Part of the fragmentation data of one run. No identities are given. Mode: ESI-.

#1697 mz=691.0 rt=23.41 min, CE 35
537.9  999
572.5  864
645.0  471
671.0  367

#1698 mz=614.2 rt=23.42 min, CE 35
368.5  102
469.8  88
490.9  546
517.7  377
520.2  170
525.6  88
543.6  375
552.9  225
566.4  501
595.1  999
596.3  188
597.1  699
598.7  120
601.1  220
604.4  782

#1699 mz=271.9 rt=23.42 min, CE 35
225.8  483
234.1  30
236.0  226
236.6  44
253.9  128
255.1  38
256.9  999

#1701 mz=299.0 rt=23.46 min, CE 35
253.0  999

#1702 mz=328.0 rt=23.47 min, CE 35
235.9  118
281.9  999
284.1  34
310.3  39

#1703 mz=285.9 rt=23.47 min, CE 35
239.9  999
242.0  48
242.7  32
250.1  59
257.6  62
258.3  38
267.7  129

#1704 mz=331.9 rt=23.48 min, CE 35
240.0  37
285.9  999
288.7  46
304.0  77
314.1  57

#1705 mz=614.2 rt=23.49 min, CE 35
509.1  97
524.0  365
552.7  122
555.9  160
566.1  228
577.7  195
591.3  999
592.9  98
595.6  235
597.3  457
606.1  274

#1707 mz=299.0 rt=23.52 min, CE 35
253.0  999

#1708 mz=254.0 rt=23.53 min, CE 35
126.0  46
181.2  33
207.1  316
208.0  999
209.1  32
210.2  36
215.9  122
218.0  722
236.0  687

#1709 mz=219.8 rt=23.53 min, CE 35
145.1  45
175.0  32
176.1  68
184.1  89
184.9  33
186.9  33
201.9  999
204.9  449
219.9  52

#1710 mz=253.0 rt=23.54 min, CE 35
207.0  999

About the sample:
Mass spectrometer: LTQ-FT (Thermo Fisher Scientific)
Sample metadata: blank injection
Title: LC-MS analysis of parsley
